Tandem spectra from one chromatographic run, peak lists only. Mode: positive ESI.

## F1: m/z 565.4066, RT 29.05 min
117.088 Th, 22
133.083 Th, 100
265.166 Th, 16
283.174 Th, 10
285.277 Th, 56
309.189 Th, 39
327.201 Th, 13
329.303 Th, 42
330.311 Th, 12
353.219 Th, 27
397.240 Th, 17
441.270 Th, 14
450.273 Th, 13
547.331 Th, 15

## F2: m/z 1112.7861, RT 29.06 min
89.054 Th, 1
117.090 Th, 6
127.143 Th, 1
131.065 Th, 1
133.084 Th, 11
134.092 Th, 1
177.120 Th, 1
285.274 Th, 1
329.303 Th, 1
357.140 Th, 1
570.886 Th, 1
1095.744 Th, 2
1096.754 Th, 1
1112.780 Th, 100

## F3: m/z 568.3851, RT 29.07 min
117.091 Th, 29
131.069 Th, 8
133.084 Th, 100
177.111 Th, 7
265.162 Th, 9
283.176 Th, 10
285.278 Th, 19
309.189 Th, 15
329.303 Th, 15
353.214 Th, 12
371.221 Th, 9
397.241 Th, 13
547.326 Th, 7
566.621 Th, 12

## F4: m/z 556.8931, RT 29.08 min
95.084 Th, 53
105.086 Th, 49
106.081 Th, 46
107.084 Th, 100
265.101 Th, 48
301.140 Th, 92
309.180 Th, 68
354.376 Th, 54
423.298 Th, 84
442.294 Th, 48
459.303 Th, 55
523.441 Th, 57
547.332 Th, 53
554.364 Th, 76

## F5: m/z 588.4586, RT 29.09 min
121.062 Th, 20
133.082 Th, 23
287.230 Th, 13
291.229 Th, 89
292.238 Th, 21
293.172 Th, 30
311.182 Th, 100
312.184 Th, 12
331.259 Th, 33
355.212 Th, 16
437.321 Th, 29
495.369 Th, 19
571.417 Th, 67
572.421 Th, 24

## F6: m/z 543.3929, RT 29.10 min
117.089 Th, 28
133.083 Th, 100
265.167 Th, 22
273.234 Th, 19
285.276 Th, 45
305.250 Th, 30
309.194 Th, 21
311.187 Th, 22
329.305 Th, 33
353.223 Th, 20
441.272 Th, 16
527.388 Th, 22
540.531 Th, 25
541.521 Th, 16

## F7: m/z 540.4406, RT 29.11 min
117.086 Th, 33
131.070 Th, 18
133.085 Th, 81
273.244 Th, 74
285.274 Th, 55
309.191 Th, 32
327.204 Th, 17
329.304 Th, 25
331.275 Th, 37
353.218 Th, 22
397.237 Th, 31
523.421 Th, 16
537.578 Th, 24
538.591 Th, 100

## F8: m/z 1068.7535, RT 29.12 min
117.089 Th, 2
133.083 Th, 8
357.155 Th, 1
384.267 Th, 3
459.264 Th, 1
497.344 Th, 1
572.353 Th, 1
685.459 Th, 1
686.429 Th, 1
691.286 Th, 1
1051.725 Th, 2
1052.714 Th, 1
1053.711 Th, 1
1068.758 Th, 100

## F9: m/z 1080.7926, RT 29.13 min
115.076 Th, 7
117.088 Th, 11
313.158 Th, 3
342.199 Th, 3
357.138 Th, 3
384.271 Th, 4
455.289 Th, 3
456.294 Th, 2
497.344 Th, 4
699.451 Th, 3
1063.771 Th, 4
1064.775 Th, 2
1068.719 Th, 4
1080.793 Th, 100

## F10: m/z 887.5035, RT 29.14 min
107.042 Th, 91
117.091 Th, 80
123.105 Th, 84
266.105 Th, 75
291.249 Th, 76
347.154 Th, 93
347.369 Th, 75
348.062 Th, 95
420.314 Th, 76
467.204 Th, 78
520.161 Th, 100
539.345 Th, 73
793.560 Th, 76
872.564 Th, 80

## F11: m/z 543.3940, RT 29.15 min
89.054 Th, 8
117.089 Th, 18
133.085 Th, 100
134.085 Th, 7
177.110 Th, 8
265.164 Th, 11
285.277 Th, 21
309.188 Th, 16
329.303 Th, 24
353.219 Th, 15
397.240 Th, 9
428.256 Th, 8
441.273 Th, 6
503.306 Th, 9

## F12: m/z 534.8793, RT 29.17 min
99.006 Th, 26
105.073 Th, 69
136.084 Th, 26
281.252 Th, 41
283.153 Th, 30
329.306 Th, 63
357.150 Th, 89
433.172 Th, 34
477.282 Th, 40
489.413 Th, 33
501.292 Th, 42
516.385 Th, 27
532.345 Th, 61
533.353 Th, 100

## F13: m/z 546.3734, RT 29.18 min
117.088 Th, 27
119.085 Th, 21
133.085 Th, 100
134.088 Th, 10
177.114 Th, 11
265.164 Th, 8
283.171 Th, 6
285.278 Th, 20
305.245 Th, 8
309.188 Th, 17
329.301 Th, 13
353.218 Th, 8
397.237 Th, 7
531.276 Th, 6

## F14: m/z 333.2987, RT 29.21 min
91.051 Th, 73
92.054 Th, 61
97.096 Th, 59
117.101 Th, 77
120.086 Th, 87
130.035 Th, 66
151.091 Th, 77
277.182 Th, 48
288.224 Th, 52
290.241 Th, 62
292.181 Th, 46
293.130 Th, 86
315.232 Th, 70
331.222 Th, 100

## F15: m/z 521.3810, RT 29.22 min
117.090 Th, 22
133.083 Th, 100
177.110 Th, 13
265.168 Th, 15
270.073 Th, 23
283.175 Th, 11
285.276 Th, 40
288.086 Th, 34
309.189 Th, 22
327.208 Th, 13
329.307 Th, 15
353.210 Th, 16
397.253 Th, 17
503.302 Th, 15

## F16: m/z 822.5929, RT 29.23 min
109.094 Th, 11
235.155 Th, 10
280.167 Th, 10
292.235 Th, 15
295.269 Th, 11
357.141 Th, 13
401.805 Th, 12
423.302 Th, 22
430.743 Th, 12
493.342 Th, 15
613.416 Th, 24
614.421 Th, 14
806.567 Th, 24
822.598 Th, 100

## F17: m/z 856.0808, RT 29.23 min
117.084 Th, 33
279.248 Th, 12
328.232 Th, 14
343.193 Th, 12
355.277 Th, 17
438.312 Th, 13
463.244 Th, 17
483.220 Th, 12
526.857 Th, 22
546.324 Th, 12
704.452 Th, 12
760.557 Th, 100
761.576 Th, 80
762.574 Th, 12

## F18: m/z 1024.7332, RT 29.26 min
89.057 Th, 1
111.119 Th, 1
113.058 Th, 1
117.088 Th, 2
133.084 Th, 8
329.302 Th, 1
357.142 Th, 1
715.598 Th, 1
1007.703 Th, 4
1008.708 Th, 2
1024.731 Th, 100

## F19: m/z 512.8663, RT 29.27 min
130.061 Th, 9
133.093 Th, 4
270.275 Th, 5
283.252 Th, 5
303.282 Th, 4
308.258 Th, 4
311.292 Th, 13
357.140 Th, 4
375.298 Th, 4
376.273 Th, 7
379.256 Th, 4
495.385 Th, 4
510.526 Th, 100
511.322 Th, 8

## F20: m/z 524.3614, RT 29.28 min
117.089 Th, 13
133.084 Th, 100
134.092 Th, 12
283.177 Th, 13
285.278 Th, 29
309.188 Th, 15
327.204 Th, 10
329.298 Th, 14
333.182 Th, 8
353.215 Th, 11
371.230 Th, 8
397.241 Th, 12
459.283 Th, 10
503.303 Th, 14

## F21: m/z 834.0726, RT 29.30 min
115.080 Th, 89
133.084 Th, 94
135.109 Th, 70
188.028 Th, 66
293.231 Th, 60
318.204 Th, 69
319.203 Th, 62
356.258 Th, 59
379.266 Th, 60
381.331 Th, 72
393.208 Th, 76
701.427 Th, 67
825.532 Th, 97
834.065 Th, 100

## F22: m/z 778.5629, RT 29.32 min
291.238 Th, 8
307.256 Th, 7
349.268 Th, 5
377.291 Th, 5
443.270 Th, 5
465.333 Th, 7
483.361 Th, 6
569.384 Th, 11
570.409 Th, 6
665.468 Th, 4
761.525 Th, 13
762.533 Th, 11
763.498 Th, 5
778.558 Th, 100

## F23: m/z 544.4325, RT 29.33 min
105.068 Th, 30
121.061 Th, 27
133.089 Th, 27
287.246 Th, 25
291.232 Th, 57
305.247 Th, 59
311.186 Th, 37
325.199 Th, 24
335.256 Th, 83
336.261 Th, 29
451.340 Th, 37
527.391 Th, 100
528.391 Th, 25
542.566 Th, 31

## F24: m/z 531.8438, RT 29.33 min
101.054 Th, 38
105.068 Th, 34
130.035 Th, 76
291.233 Th, 100
309.194 Th, 42
311.175 Th, 28
356.271 Th, 21
357.143 Th, 21
379.312 Th, 23
400.289 Th, 22
433.257 Th, 24
453.312 Th, 27
529.354 Th, 37
529.520 Th, 42

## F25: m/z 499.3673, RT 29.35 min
89.052 Th, 11
111.114 Th, 10
117.088 Th, 11
133.084 Th, 100
177.108 Th, 10
265.160 Th, 9
283.178 Th, 10
285.277 Th, 17
291.229 Th, 18
305.246 Th, 10
309.187 Th, 21
329.301 Th, 13
353.215 Th, 11
459.283 Th, 16

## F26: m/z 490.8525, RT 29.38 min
101.074 Th, 27
107.044 Th, 26
133.087 Th, 24
296.335 Th, 33
299.255 Th, 36
365.212 Th, 24
448.335 Th, 27
455.340 Th, 29
456.342 Th, 29
471.316 Th, 21
473.261 Th, 25
473.389 Th, 25
488.526 Th, 24
489.349 Th, 100

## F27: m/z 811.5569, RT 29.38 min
95.080 Th, 27
109.098 Th, 17
133.084 Th, 22
274.179 Th, 12
296.192 Th, 11
353.226 Th, 11
397.239 Th, 12
422.280 Th, 25
423.293 Th, 18
716.552 Th, 100
717.544 Th, 23
803.545 Th, 16
804.034 Th, 12
811.551 Th, 34

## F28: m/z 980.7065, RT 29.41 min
97.097 Th, 2
117.090 Th, 3
133.085 Th, 10
134.090 Th, 2
286.279 Th, 2
329.299 Th, 2
353.218 Th, 2
441.269 Th, 1
963.677 Th, 5
964.684 Th, 8
965.007 Th, 1
965.688 Th, 3
977.505 Th, 1
980.705 Th, 100

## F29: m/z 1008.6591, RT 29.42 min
310.199 Th, 10
311.198 Th, 6
324.214 Th, 7
328.206 Th, 11
342.206 Th, 23
343.207 Th, 8
409.281 Th, 5
423.285 Th, 8
441.291 Th, 11
455.289 Th, 20
456.285 Th, 7
699.465 Th, 6
700.472 Th, 5
1008.654 Th, 100

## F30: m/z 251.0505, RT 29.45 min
94.035 Th, 12
95.043 Th, 68
105.031 Th, 11
112.033 Th, 11
114.014 Th, 20
123.088 Th, 11
126.040 Th, 12
130.034 Th, 35
131.079 Th, 12
134.083 Th, 11
152.073 Th, 13
153.073 Th, 12
155.092 Th, 9
251.049 Th, 100

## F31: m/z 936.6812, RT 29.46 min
89.055 Th, 22
109.109 Th, 32
113.046 Th, 21
133.084 Th, 100
285.275 Th, 47
326.252 Th, 21
424.293 Th, 35
481.337 Th, 36
483.299 Th, 21
523.326 Th, 32
784.349 Th, 24
920.669 Th, 91
921.644 Th, 74
922.654 Th, 92

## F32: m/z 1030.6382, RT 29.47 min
307.260 Th, 1
608.359 Th, 1
609.351 Th, 1
707.423 Th, 2
721.431 Th, 1
728.512 Th, 1
800.465 Th, 2
801.486 Th, 1
917.554 Th, 1
931.550 Th, 1
958.690 Th, 1
959.645 Th, 1
1003.660 Th, 1
1030.637 Th, 100

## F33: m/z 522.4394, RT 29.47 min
130.157 Th, 40
145.120 Th, 79
270.072 Th, 58
271.071 Th, 8
283.181 Th, 7
288.087 Th, 79
289.087 Th, 9
300.082 Th, 9
330.131 Th, 15
344.071 Th, 29
353.302 Th, 8
386.122 Th, 7
404.126 Th, 21
520.176 Th, 100

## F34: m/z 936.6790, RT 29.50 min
115.101 Th, 12
131.080 Th, 12
133.082 Th, 23
134.091 Th, 17
358.150 Th, 13
397.245 Th, 14
573.354 Th, 14
724.444 Th, 14
880.738 Th, 13
896.311 Th, 16
920.682 Th, 38
921.659 Th, 100
922.669 Th, 24
936.682 Th, 25

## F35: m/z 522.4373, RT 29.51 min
130.157 Th, 29
136.066 Th, 8
145.122 Th, 77
176.090 Th, 9
270.072 Th, 46
271.075 Th, 10
288.084 Th, 100
289.085 Th, 13
300.082 Th, 11
312.123 Th, 7
330.131 Th, 16
344.063 Th, 14
345.078 Th, 6
520.181 Th, 67

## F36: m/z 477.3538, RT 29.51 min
111.037 Th, 14
117.087 Th, 30
133.085 Th, 100
283.170 Th, 13
298.347 Th, 14
309.184 Th, 15
313.267 Th, 40
333.195 Th, 14
357.137 Th, 15
363.280 Th, 29
415.256 Th, 15
441.309 Th, 37
459.282 Th, 50
475.311 Th, 29

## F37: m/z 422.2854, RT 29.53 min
107.080 Th, 1
109.083 Th, 1
110.058 Th, 4
121.061 Th, 1
138.085 Th, 1
141.056 Th, 1
149.026 Th, 1
320.223 Th, 8
321.225 Th, 1
366.225 Th, 5
381.219 Th, 1
389.304 Th, 1
420.330 Th, 1
422.287 Th, 100

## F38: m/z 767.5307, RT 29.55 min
95.083 Th, 27
109.099 Th, 19
133.084 Th, 14
337.304 Th, 14
354.272 Th, 10
376.308 Th, 9
381.338 Th, 15
425.367 Th, 9
672.519 Th, 11
759.019 Th, 26
759.513 Th, 40
759.999 Th, 16
765.543 Th, 13
767.526 Th, 100

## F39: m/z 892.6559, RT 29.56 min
99.078 Th, 34
134.095 Th, 38
135.098 Th, 44
270.244 Th, 40
271.015 Th, 69
287.272 Th, 35
295.315 Th, 46
370.275 Th, 37
504.349 Th, 39
525.310 Th, 34
876.650 Th, 80
877.617 Th, 100
878.611 Th, 68
892.664 Th, 38

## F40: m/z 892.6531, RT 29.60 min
95.088 Th, 13
117.088 Th, 19
133.087 Th, 36
285.275 Th, 29
330.312 Th, 25
594.373 Th, 15
681.429 Th, 14
819.758 Th, 15
838.163 Th, 13
872.517 Th, 14
876.623 Th, 82
877.630 Th, 100
878.634 Th, 31
892.659 Th, 27

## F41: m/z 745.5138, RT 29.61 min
95.081 Th, 25
109.100 Th, 40
133.082 Th, 34
293.273 Th, 14
336.328 Th, 21
337.312 Th, 22
355.283 Th, 18
357.193 Th, 20
381.334 Th, 23
397.243 Th, 20
736.997 Th, 37
737.508 Th, 23
738.015 Th, 15
745.514 Th, 100

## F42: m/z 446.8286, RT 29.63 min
91.050 Th, 42
93.065 Th, 38
95.043 Th, 62
101.053 Th, 55
108.112 Th, 44
130.161 Th, 46
147.113 Th, 45
340.263 Th, 39
382.327 Th, 73
383.334 Th, 100
409.357 Th, 53
413.370 Th, 90
426.340 Th, 42
444.292 Th, 62

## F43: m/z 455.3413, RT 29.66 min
89.060 Th, 3
105.068 Th, 4
133.095 Th, 4
273.026 Th, 61
274.028 Th, 6
305.244 Th, 24
314.052 Th, 3
327.200 Th, 4
340.695 Th, 4
353.202 Th, 4
371.222 Th, 4
413.182 Th, 100
414.181 Th, 18
453.342 Th, 4

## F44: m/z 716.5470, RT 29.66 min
115.084 Th, 6
133.094 Th, 5
316.111 Th, 4
325.254 Th, 4
397.244 Th, 4
413.186 Th, 5
414.188 Th, 3
503.304 Th, 66
504.307 Th, 17
577.509 Th, 8
578.520 Th, 3
699.519 Th, 5
714.518 Th, 5
716.547 Th, 100

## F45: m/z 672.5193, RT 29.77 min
133.087 Th, 3
251.045 Th, 4
283.163 Th, 4
283.261 Th, 12
284.291 Th, 15
309.197 Th, 4
357.130 Th, 3
415.250 Th, 3
459.280 Th, 100
460.276 Th, 27
461.287 Th, 4
655.486 Th, 5
656.505 Th, 4
672.522 Th, 88

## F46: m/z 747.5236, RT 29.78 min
95.082 Th, 6
267.161 Th, 9
337.315 Th, 9
357.147 Th, 6
380.251 Th, 18
408.270 Th, 6
521.354 Th, 13
522.360 Th, 6
634.437 Th, 14
635.441 Th, 6
736.984 Th, 7
745.520 Th, 12
746.011 Th, 17
747.519 Th, 100

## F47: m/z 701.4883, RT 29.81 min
95.080 Th, 63
109.102 Th, 34
115.077 Th, 21
133.084 Th, 57
265.160 Th, 26
275.266 Th, 23
309.186 Th, 20
337.305 Th, 29
338.308 Th, 21
381.328 Th, 22
692.971 Th, 46
693.472 Th, 34
693.978 Th, 24
701.489 Th, 100

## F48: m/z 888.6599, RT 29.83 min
100.066 Th, 73
105.071 Th, 77
117.100 Th, 85
320.208 Th, 72
395.208 Th, 85
399.867 Th, 68
403.283 Th, 72
426.285 Th, 75
478.272 Th, 90
499.355 Th, 100
575.859 Th, 88
718.497 Th, 95
726.958 Th, 78
872.682 Th, 100

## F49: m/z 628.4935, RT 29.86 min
283.263 Th, 4
309.188 Th, 2
327.201 Th, 4
371.227 Th, 4
397.243 Th, 2
415.252 Th, 100
416.254 Th, 22
417.255 Th, 3
611.476 Th, 5
628.496 Th, 38

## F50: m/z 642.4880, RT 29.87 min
103.036 Th, 35
285.273 Th, 19
305.242 Th, 13
311.188 Th, 21
329.296 Th, 15
331.260 Th, 17
335.274 Th, 18
375.305 Th, 15
437.320 Th, 14
495.380 Th, 22
625.473 Th, 34
626.457 Th, 24
629.451 Th, 21
642.484 Th, 100

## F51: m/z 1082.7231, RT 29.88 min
255.238 Th, 18
340.262 Th, 16
342.196 Th, 40
384.274 Th, 69
398.285 Th, 15
455.279 Th, 53
497.356 Th, 48
498.360 Th, 16
699.465 Th, 100
700.475 Th, 20
723.522 Th, 30
724.535 Th, 15
951.625 Th, 17
1082.720 Th, 72

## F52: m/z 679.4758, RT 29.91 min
95.081 Th, 59
107.084 Th, 25
109.099 Th, 61
123.112 Th, 25
133.084 Th, 100
275.269 Th, 39
293.287 Th, 31
309.195 Th, 29
335.158 Th, 54
337.303 Th, 66
381.333 Th, 36
397.241 Th, 26
670.966 Th, 49
679.466 Th, 80

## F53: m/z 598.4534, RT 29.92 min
103.034 Th, 100
117.083 Th, 15
273.237 Th, 14
285.276 Th, 44
305.238 Th, 18
311.174 Th, 23
329.317 Th, 19
339.199 Th, 25
385.203 Th, 31
465.325 Th, 13
581.426 Th, 63
582.411 Th, 40
583.423 Th, 23
598.452 Th, 73

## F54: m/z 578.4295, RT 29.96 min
95.079 Th, 22
117.090 Th, 97
291.214 Th, 100
349.257 Th, 60
360.137 Th, 16
407.301 Th, 60
408.304 Th, 32
425.319 Th, 16
445.345 Th, 19
465.342 Th, 34
478.139 Th, 43
541.400 Th, 16
576.377 Th, 20
576.594 Th, 18

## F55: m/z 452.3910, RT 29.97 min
95.078 Th, 5
97.097 Th, 7
111.119 Th, 10
273.029 Th, 19
301.270 Th, 52
302.271 Th, 9
319.273 Th, 7
359.314 Th, 7
377.331 Th, 5
413.181 Th, 100
414.187 Th, 22
435.359 Th, 53
437.384 Th, 5
450.370 Th, 7

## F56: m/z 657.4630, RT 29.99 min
95.082 Th, 69
109.100 Th, 90
117.089 Th, 31
133.085 Th, 100
265.170 Th, 38
275.268 Th, 29
293.281 Th, 32
309.187 Th, 28
337.306 Th, 42
353.211 Th, 35
381.337 Th, 34
397.242 Th, 36
648.948 Th, 47
657.462 Th, 34

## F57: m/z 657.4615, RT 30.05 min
95.081 Th, 58
109.099 Th, 52
117.093 Th, 20
123.115 Th, 17
133.085 Th, 100
275.270 Th, 25
293.285 Th, 20
337.303 Th, 47
353.213 Th, 29
381.332 Th, 24
524.819 Th, 20
648.951 Th, 18
649.446 Th, 19
657.459 Th, 45

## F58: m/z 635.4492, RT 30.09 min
95.081 Th, 92
109.102 Th, 88
111.113 Th, 22
117.087 Th, 21
131.067 Th, 23
133.083 Th, 100
265.167 Th, 36
275.268 Th, 33
293.283 Th, 29
309.185 Th, 56
337.307 Th, 83
381.331 Th, 51
591.354 Th, 23
626.932 Th, 36

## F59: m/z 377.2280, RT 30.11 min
94.060 Th, 9
100.072 Th, 16
106.079 Th, 8
156.137 Th, 100
266.249 Th, 9
273.262 Th, 7
318.173 Th, 7
333.301 Th, 12
335.166 Th, 9
341.268 Th, 15
343.295 Th, 11
361.275 Th, 8
374.093 Th, 8
375.230 Th, 8

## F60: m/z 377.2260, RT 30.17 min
91.050 Th, 12
100.069 Th, 10
105.068 Th, 13
107.077 Th, 12
135.114 Th, 11
156.138 Th, 100
265.232 Th, 10
299.232 Th, 14
315.202 Th, 11
335.164 Th, 14
336.282 Th, 11
344.300 Th, 10
375.368 Th, 10
377.231 Th, 25

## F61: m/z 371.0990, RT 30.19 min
106.079 Th, 81
267.003 Th, 53
268.975 Th, 38
269.975 Th, 12
285.010 Th, 100
286.012 Th, 16
311.284 Th, 17
312.291 Th, 17
355.068 Th, 97
356.080 Th, 18
357.059 Th, 26
368.411 Th, 16
369.316 Th, 45
369.407 Th, 42

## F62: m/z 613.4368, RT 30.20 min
95.081 Th, 84
107.086 Th, 22
109.101 Th, 71
133.084 Th, 100
265.166 Th, 20
275.271 Th, 29
283.177 Th, 20
293.289 Th, 26
309.188 Th, 34
337.310 Th, 37
353.214 Th, 20
356.068 Th, 29
397.241 Th, 31
415.254 Th, 23

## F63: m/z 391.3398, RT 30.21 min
95.044 Th, 25
110.068 Th, 16
125.097 Th, 16
127.144 Th, 21
153.065 Th, 17
251.039 Th, 100
252.068 Th, 18
269.250 Th, 30
290.251 Th, 18
298.204 Th, 22
303.370 Th, 17
310.928 Th, 20
355.306 Th, 28
389.399 Th, 21

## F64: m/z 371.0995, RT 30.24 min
106.086 Th, 55
267.002 Th, 37
267.997 Th, 17
268.971 Th, 32
270.967 Th, 14
285.010 Th, 100
286.009 Th, 20
287.002 Th, 10
299.060 Th, 12
311.294 Th, 23
355.068 Th, 88
356.067 Th, 45
357.075 Th, 16
369.290 Th, 36

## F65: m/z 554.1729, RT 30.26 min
225.050 Th, 7
267.000 Th, 8
281.050 Th, 17
283.033 Th, 7
285.010 Th, 11
297.082 Th, 12
299.063 Th, 24
300.061 Th, 6
355.069 Th, 100
356.069 Th, 38
357.068 Th, 24
371.100 Th, 73
372.101 Th, 27
373.095 Th, 22

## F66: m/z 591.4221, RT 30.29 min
95.081 Th, 99
109.100 Th, 42
123.114 Th, 19
133.084 Th, 100
265.169 Th, 32
275.265 Th, 47
293.281 Th, 39
309.194 Th, 25
337.309 Th, 36
353.210 Th, 30
371.234 Th, 21
381.336 Th, 29
397.241 Th, 35
547.334 Th, 31

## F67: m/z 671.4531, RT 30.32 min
117.088 Th, 20
131.068 Th, 15
133.086 Th, 22
265.170 Th, 22
313.313 Th, 20
317.705 Th, 14
327.193 Th, 13
329.296 Th, 12
353.212 Th, 12
357.140 Th, 20
357.334 Th, 21
459.280 Th, 26
655.494 Th, 100
656.497 Th, 44

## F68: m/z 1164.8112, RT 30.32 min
95.081 Th, 4
97.097 Th, 2
109.106 Th, 4
117.090 Th, 6
123.113 Th, 5
133.086 Th, 12
137.131 Th, 2
151.143 Th, 2
275.274 Th, 3
293.278 Th, 2
337.324 Th, 2
471.328 Th, 2
1159.424 Th, 2
1164.814 Th, 100

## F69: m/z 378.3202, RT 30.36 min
87.035 Th, 100
104.080 Th, 46
105.028 Th, 37
107.068 Th, 37
109.113 Th, 46
123.090 Th, 49
133.087 Th, 51
151.098 Th, 42
255.219 Th, 35
275.266 Th, 72
291.213 Th, 50
318.239 Th, 44
337.268 Th, 35
361.285 Th, 46

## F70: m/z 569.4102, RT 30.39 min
95.083 Th, 66
109.104 Th, 61
133.084 Th, 100
265.157 Th, 29
275.269 Th, 26
293.282 Th, 31
309.187 Th, 34
337.305 Th, 38
353.213 Th, 33
371.225 Th, 38
381.331 Th, 40
397.242 Th, 30
566.619 Th, 32
567.607 Th, 33

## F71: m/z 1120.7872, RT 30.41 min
95.080 Th, 7
109.102 Th, 5
121.096 Th, 2
133.082 Th, 13
134.086 Th, 2
275.284 Th, 2
318.143 Th, 2
354.169 Th, 2
418.214 Th, 2
582.287 Th, 11
583.290 Th, 5
596.304 Th, 3
1118.717 Th, 2
1120.787 Th, 100

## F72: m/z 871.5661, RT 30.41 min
112.124 Th, 59
137.118 Th, 55
309.288 Th, 70
314.197 Th, 100
365.293 Th, 83
399.270 Th, 63
400.290 Th, 64
423.314 Th, 65
449.370 Th, 57
642.392 Th, 66
759.990 Th, 57
826.515 Th, 56
827.553 Th, 69
855.561 Th, 58

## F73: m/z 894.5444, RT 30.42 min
287.126 Th, 39
339.803 Th, 45
386.248 Th, 45
412.477 Th, 40
437.390 Th, 42
477.266 Th, 42
583.342 Th, 89
584.149 Th, 39
592.347 Th, 54
683.416 Th, 100
733.621 Th, 48
782.499 Th, 54
783.503 Th, 76
784.464 Th, 41

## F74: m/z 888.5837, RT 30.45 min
314.197 Th, 49
315.200 Th, 24
399.285 Th, 24
400.283 Th, 29
427.286 Th, 16
680.409 Th, 30
780.457 Th, 47
827.553 Th, 27
854.553 Th, 37
855.560 Th, 50
856.570 Th, 17
872.571 Th, 54
873.565 Th, 100
874.559 Th, 25

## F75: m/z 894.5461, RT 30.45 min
103.037 Th, 54
232.154 Th, 54
321.107 Th, 61
364.174 Th, 85
384.234 Th, 58
446.221 Th, 62
468.271 Th, 62
476.269 Th, 100
482.261 Th, 61
590.333 Th, 50
592.379 Th, 56
681.402 Th, 71
682.391 Th, 99
685.425 Th, 54

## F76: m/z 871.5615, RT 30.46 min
309.781 Th, 64
315.198 Th, 54
330.753 Th, 67
420.333 Th, 71
435.328 Th, 63
493.148 Th, 50
544.354 Th, 58
589.148 Th, 50
595.911 Th, 55
613.392 Th, 69
614.471 Th, 77
826.556 Th, 100
854.547 Th, 96
857.552 Th, 62

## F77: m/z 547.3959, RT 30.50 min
95.081 Th, 10
109.099 Th, 8
133.085 Th, 12
265.156 Th, 2
275.268 Th, 4
293.277 Th, 6
309.189 Th, 4
337.307 Th, 3
338.306 Th, 2
353.218 Th, 4
381.338 Th, 3
503.297 Th, 5
545.400 Th, 100

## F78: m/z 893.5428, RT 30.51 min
269.245 Th, 70
272.189 Th, 59
288.081 Th, 55
295.257 Th, 49
343.265 Th, 64
359.752 Th, 48
460.239 Th, 45
467.262 Th, 62
469.091 Th, 47
471.345 Th, 76
582.359 Th, 62
681.412 Th, 100
781.444 Th, 50
783.458 Th, 47

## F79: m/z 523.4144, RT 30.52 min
95.081 Th, 16
109.099 Th, 14
270.303 Th, 16
271.066 Th, 16
288.081 Th, 18
289.081 Th, 15
327.198 Th, 34
353.304 Th, 41
479.391 Th, 15
503.296 Th, 13
520.577 Th, 97
521.178 Th, 30
521.364 Th, 13
521.584 Th, 100

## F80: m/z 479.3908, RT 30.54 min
105.065 Th, 44
147.114 Th, 45
283.200 Th, 62
422.165 Th, 42
425.322 Th, 60
427.359 Th, 48
436.422 Th, 44
461.324 Th, 98
463.300 Th, 69
465.392 Th, 48
477.234 Th, 47
477.380 Th, 72
477.508 Th, 56
479.389 Th, 100

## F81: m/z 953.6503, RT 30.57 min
115.085 Th, 89
327.201 Th, 77
349.249 Th, 70
377.201 Th, 100
384.325 Th, 70
415.814 Th, 73
421.265 Th, 73
488.319 Th, 81
537.316 Th, 74
549.866 Th, 70
658.363 Th, 76
746.396 Th, 87
889.791 Th, 77
902.065 Th, 71

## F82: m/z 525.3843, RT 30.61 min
95.079 Th, 51
109.101 Th, 100
133.085 Th, 81
283.169 Th, 23
309.187 Th, 32
327.198 Th, 43
337.309 Th, 40
353.291 Th, 32
381.336 Th, 25
397.244 Th, 25
415.249 Th, 26
503.310 Th, 43
522.594 Th, 96
523.583 Th, 43

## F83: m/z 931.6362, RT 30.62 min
97.092 Th, 4
133.079 Th, 12
283.256 Th, 100
284.255 Th, 15
319.719 Th, 5
331.170 Th, 5
421.263 Th, 4
435.207 Th, 6
471.310 Th, 4
485.310 Th, 4
507.274 Th, 4
571.337 Th, 6
771.418 Th, 4
917.663 Th, 4

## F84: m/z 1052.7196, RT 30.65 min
342.201 Th, 24
354.262 Th, 65
355.265 Th, 14
455.286 Th, 38
456.286 Th, 13
467.344 Th, 60
468.343 Th, 24
473.290 Th, 11
580.430 Th, 12
693.508 Th, 27
699.460 Th, 100
700.466 Th, 43
921.624 Th, 18
1052.712 Th, 56

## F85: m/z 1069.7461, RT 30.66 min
342.200 Th, 25
354.262 Th, 66
355.267 Th, 14
455.283 Th, 56
456.290 Th, 12
467.346 Th, 81
468.343 Th, 21
580.430 Th, 21
693.514 Th, 19
699.459 Th, 76
700.462 Th, 30
1052.720 Th, 100
1053.723 Th, 52
1054.719 Th, 21

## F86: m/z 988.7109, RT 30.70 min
95.081 Th, 6
107.084 Th, 3
109.103 Th, 7
111.110 Th, 4
117.091 Th, 3
133.088 Th, 11
337.303 Th, 3
397.233 Th, 2
441.276 Th, 3
971.690 Th, 5
972.682 Th, 9
973.687 Th, 2
974.700 Th, 3
988.708 Th, 100

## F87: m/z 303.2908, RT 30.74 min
79.870 Th, 13
91.045 Th, 60
106.862 Th, 22
107.071 Th, 100
231.073 Th, 26
258.120 Th, 24
265.149 Th, 36
286.990 Th, 31
287.158 Th, 12
293.251 Th, 18

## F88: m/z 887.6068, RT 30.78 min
97.093 Th, 30
133.085 Th, 100
134.083 Th, 32
283.173 Th, 25
283.263 Th, 84
313.304 Th, 33
322.736 Th, 50
353.216 Th, 34
421.222 Th, 27
456.338 Th, 37
552.318 Th, 34
812.638 Th, 27
880.086 Th, 54
880.590 Th, 66

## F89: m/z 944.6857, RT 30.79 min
109.100 Th, 50
110.093 Th, 25
115.078 Th, 41
117.088 Th, 27
157.123 Th, 22
331.241 Th, 41
337.309 Th, 26
338.307 Th, 29
389.301 Th, 27
408.295 Th, 23
418.262 Th, 25
928.661 Th, 26
929.659 Th, 100
930.669 Th, 38

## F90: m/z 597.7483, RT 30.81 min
113.058 Th, 11
117.086 Th, 28
133.083 Th, 100
177.114 Th, 12
265.165 Th, 23
283.178 Th, 12
309.189 Th, 37
313.310 Th, 33
327.202 Th, 12
353.219 Th, 18
357.337 Th, 29
358.334 Th, 14
385.242 Th, 10
397.244 Th, 18

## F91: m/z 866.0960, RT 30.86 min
113.060 Th, 78
117.083 Th, 94
133.090 Th, 100
134.084 Th, 76
315.317 Th, 50
328.744 Th, 73
344.253 Th, 93
372.770 Th, 77
377.222 Th, 55
421.230 Th, 84
771.498 Th, 50
858.572 Th, 63
860.036 Th, 80
866.097 Th, 93

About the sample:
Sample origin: Bacteria (unidentified marine isolate)
Mass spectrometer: micrOTOF-Q II
Preparation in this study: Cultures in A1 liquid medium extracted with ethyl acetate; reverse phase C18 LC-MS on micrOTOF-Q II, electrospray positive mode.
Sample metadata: extract: ethyl acetate; material: bacterial culture extract; method: C18 reverse phase, ESI positive, micrOTOF-Q II; medium: A1 liquid medium; insecticidal activity class: C
Title: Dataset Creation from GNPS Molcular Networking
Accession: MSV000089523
